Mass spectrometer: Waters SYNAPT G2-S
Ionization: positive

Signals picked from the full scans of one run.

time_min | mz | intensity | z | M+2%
1.46 | 235.943 | 6.6e2 | - | -
1.46 | 381.078 | 5.7e2 | - | -
1.46 | 166.959 | 3.4e2 | - | -
1.52 | 120.020 | 2.4e3 | - | -
1.52 | 175.048 | 2.4e3 | - | -
1.52 | 208.975 | 2.3e3 | - | -
1.52 | 321.998 | 2.2e3 | - | -
1.52 | 267.989 | 1.8e3 | - | -
1.52 | 368.003 | 1.7e3 | - | -
1.52 | 236.970 | 1.7e3 | - | -
1.52 | 122.024 | 1.6e3 | - | -
1.52 | 221.983 | 1.5e3 | - | -
1.52 | 135.030 | 1.5e3 | - | -
1.52 | 193.003 | 1.3e3 | - | -
1.52 | 235.015 | 1.3e3 | - | -
1.52 | 400.029 | 1.3e3 | - | -
1.52 | 502.061 | 1.1e3 | - | -
1.52 | 261.978 | 1.1e3 | - | -
1.52 | 176.038 | 1.1e3 | - | -
1.52 | 192.980 | 9.8e2 | - | -
1.52 | 190.965 | 7.6e2 | - | -
1.52 | 265.022 | 7.4e2 | - | -
1.52 | 411.081 | 6.8e2 | - | -
1.52 | 368.041 | 6.2e2 | - | -
1.52 | 247.998 | 5.4e2 | - | -
1.52 | 247.014 | 3.8e2 | - | -
1.52 | 163.114 | 2.9e2 | - | -
1.52 | 137.965 | 2.4e2 | - | -
1.58 | 353.040 | 2.5e3 | - | -
1.58 | 229.151 | 8.1e2 | - | -
1.58 | 280.995 | 6.6e2 | - | -
1.58 | 193.131 | 4.1e2 | - | -
1.58 | 246.893 | 2.8e2 | - | -
1.58 | 282.996 | 2.6e2 | - | -
1.66 | 209.941 | 8.2e2 | - | -
1.66 | 116.974 | 4.8e2 | - | -
1.66 | 101.965 | 4.2e2 | - | -
1.72 | 149.020 | 8.7e2 | - | -
1.72 | 124.992 | 6.0e2 | - | -
1.72 | 193.917 | 5.5e2 | - | -
1.72 | 169.932 | 4.1e2 | - | -
1.72 | 192.930 | 3.2e2 | - | -
1.79 | 209.928 | 2.0e3 | - | -
1.79 | 194.118 | 1.5e3 | - | -
1.79 | 196.913 | 6.5e2 | - | -
1.79 | 133.912 | 4.5e2 | - | -
1.79 | 138.963 | 4.4e2 | - | -
1.79 | 247.892 | 4.2e2 | - | -
1.79 | 242.893 | 3.3e2 | - | -
1.79 | 307.858 | 3.1e2 | - | -
1.85 | 275.110 | 1.5e3 | - | -
1.85 | 310.176 | 1.5e3 | - | -
1.85 | 262.858 | 3.5e2 | - | -
1.85 | 135.993 | 3.4e2 | - | -
1.93 | 186.105 | 2.3e3 | - | -
1.99 | 302.196 | 2.2e3 | - | -
1.99 | 220.113 | 8.6e2 | - | -
1.99 | 187.106 | 7.0e2 | - | -
2.05 | 202.108 | 2.5e3 | - | -
2.05 | 326.207 | 1.5e3 | - | -
2.05 | 193.931 | 1.3e3 | - | -
2.05 | 213.123 | 1.2e3 | - | -
2.05 | 286.176 | 1.2e3 | - | -
2.05 | 211.144 | 1.2e3 | - | -
2.05 | 357.213 | 8.1e2 | - | -
2.05 | 156.042 | 6.3e2 | - | -
2.13 | 205.097 | 2.4e3 | - | -
2.13 | 115.054 | 2.3e3 | - | -
2.13 | 231.120 | 2.2e3 | - | -
2.13 | 130.065 | 1.5e3 | - | -
2.13 | 259.114 | 9.0e2 | - | -
2.13 | 123.117 | 7.3e2 | - | -
2.13 | 301.075 | 6.7e2 | - | -
2.19 | 514.285 | 1.9e3 | - | -
2.19 | 183.099 | 1.7e3 | - | -
2.19 | 341.122 | 1.5e3 | - | -
2.19 | 147.077 | 1.3e3 | - | -
2.19 | 283.126 | 1.2e3 | - | -
2.19 | 225.109 | 1.2e3 | - | -
2.19 | 155.082 | 8.2e2 | - | -
2.19 | 223.487 | 7.8e2 | - | -
2.19 | 348.068 | 7.1e2 | - | -
2.27 | 187.095 | 1.9e3 | - | -
2.27 | 114.091 | 1.2e3 | - | -
2.27 | 136.076 | 1.0e3 | - | -
2.27 | 104.052 | 6.3e2 | - | -
2.27 | 267.120 | 5.8e2 | - | -
2.27 | 199.181 | 5.4e2 | - | -
2.33 | 245.135 | 1.9e3 | - | -
2.33 | 360.194 | 1.2e3 | - | -
2.33 | 182.080 | 1.1e3 | - | -
2.33 | 184.074 | 5.1e2 | - | -
2.41 | 213.109 | 1.5e3 | - | -
2.41 | 114.971 | 9.9e2 | - | -
2.41 | 361.273 | 5.0e2 | - | -
2.41 | 113.986 | 4.7e2 | - | -
2.47 | 171.099 | 1.3e3 | - | -
2.47 | 177.114 | 5.6e2 | - | -
2.47 | 570.278 | 5.2e2 | - | -
2.47 | 153.039 | 3.5e2 | - | -
2.47 | 144.982 | 3.0e2 | - | -
2.53 | 289.162 | 1.9e3 | - | -
2.53 | 251.126 | 6.9e2 | - | -
2.53 | 239.089 | 4.0e2 | - | -
2.61 | 234.149 | 2.5e3 | - | -
2.67 | 267.135 | 1.3e3 | - | -
2.67 | 199.095 | 4.0e2 | - | -
2.67 | 233.983 | 3.1e2 | - | -
2.75 | 342.238 | 2.4e3 | - | -
2.75 | 271.115 | 9.9e2 | - | -
2.75 | 241.103 | 7.3e2 | - | -
2.75 | 687.345 | 5.3e2 | - | -
2.75 | 237.939 | 3.5e2 | - | -
2.80 | 179.066 | 7.6e2 | - | -
2.80 | 235.093 | 4.4e2 | - | -
2.80 | 169.933 | 2.2e2 | - | -
2.88 | 209.945 | 7.5e2 | - | -
2.88 | 196.914 | 7.2e2 | - | -
2.88 | 237.933 | 4.5e2 | - | -
2.88 | 193.084 | 2.8e2 | - | -
2.94 | 585.287 | 1.4e3 | - | -
2.94 | 303.176 | 6.6e2 | - | -
2.94 | 140.988 | 5.8e2 | - | -
2.94 | 265.103 | 4.7e2 | - | -
2.94 | 173.930 | 4.4e2 | - | -
2.94 | 243.884 | 4.4e2 | - | -
2.94 | 261.109 | 1.9e2 | - | -
3.00 | 439.290 | 7.1e2 | - | -
3.00 | 207.986 | 4.8e2 | - | -
3.00 | 230.890 | 3.7e2 | - | -
3.00 | 281.098 | 3.6e2 | - | -
3.00 | 182.962 | 3.3e2 | - | -
3.08 | 269.911 | 1.4e3 | - | -
3.08 | 207.100 | 1.3e3 | - | -
3.08 | 267.169 | 9.7e2 | - | -
3.08 | 427.598 | 9.2e2 | - | -
3.08 | 640.894 | 7.3e2 | - | -
3.08 | 219.928 | 6.2e2 | - | -
3.08 | 267.418 | 6.1e2 | - | -
3.08 | 214.917 | 3.6e2 | - | -
3.08 | 249.110 | 3.5e2 | - | -
3.08 | 219.897 | 3.0e2 | - | -
3.08 | 110.961 | 2.5e2 | - | -
3.08 | 252.897 | 2.4e2 | - | -
3.08 | 201.867 | 1.9e2 | - | -
3.14 | 308.091 | 1.5e3 | - | -
3.14 | 307.085 | 9.3e2 | - | -
3.14 | 213.889 | 5.1e2 | - | -
3.14 | 806.561 | 4.0e2 | - | -
3.14 | 206.949 | 3.4e2 | - | -
3.22 | 143.960 | 4.8e2 | - | -
3.22 | 247.891 | 4.6e2 | - | -
3.22 | 381.079 | 4.4e2 | - | -
3.22 | 166.959 | 3.8e2 | - | -
3.22 | 109.969 | 3.1e2 | - | -
3.22 | 159.117 | 2.5e2 | - | -
3.22 | 101.957 | 2.1e2 | - | -
3.28 | 209.941 | 1.2e3 | - | -
3.28 | 242.892 | 4.4e2 | - | -
3.28 | 282.222 | 4.0e2 | - | -
3.28 | 125.964 | 2.6e2 | - | -
3.28 | 273.891 | 1.6e2 | - | -
3.36 | 376.224 | 4.7e2 | - | -
3.36 | 156.965 | 3.6e2 | - | -
3.36 | 149.023 | 3.2e2 | - | -
3.36 | 145.104 | 2.6e2 | - | -
3.41 | 481.261 | 6.6e2 | - | -
3.41 | 193.121 | 5.9e2 | - | -
3.41 | 197.908 | 5.0e2 | - | -
3.41 | 307.082 | 4.5e2 | - | -
3.41 | 141.072 | 3.3e2 | - | -
3.47 | 271.151 | 1.2e3 | - | -
3.47 | 239.956 | 3.1e2 | - | -
3.47 | 255.878 | 3.0e2 | - | -
3.47 | 210.114 | 2.9e2 | - | -
3.47 | 201.074 | 2.3e2 | - | -
3.47 | 307.153 | 2.3e2 | - | -
3.55 | 413.267 | 2.1e3 | - | -
3.55 | 130.066 | 1.4e3 | - | -
3.55 | 138.971 | 8.4e2 | - | -
3.55 | 199.942 | 6.8e2 | - | -
3.55 | 207.099 | 4.8e2 | - | -
3.55 | 140.991 | 4.2e2 | - | -
3.55 | 209.116 | 4.1e2 | - | -
3.55 | 189.946 | 3.3e2 | - | -
3.55 | 131.969 | 3.1e2 | - | -
3.55 | 124.088 | 2.0e2 | - | -
3.61 | 251.902 | 5.9e2 | - | -
3.61 | 287.145 | 4.2e2 | - | -
3.61 | 139.964 | 3.2e2 | - | -
3.61 | 189.938 | 2.6e2 | - | -
3.69 | 165.049 | 2.1e3 | - | -
3.69 | 243.121 | 7.9e2 | - | -
3.69 | 214.919 | 6.1e2 | - | -
3.69 | 216.933 | 4.2e2 | - | -
3.69 | 130.008 | 3.7e2 | - | -
3.69 | 310.936 | 3.3e2 | - | -
3.69 | 168.917 | 3.3e2 | - | -
3.69 | 210.944 | 2.9e2 | - | -
3.69 | 313.880 | 2.4e2 | - | -
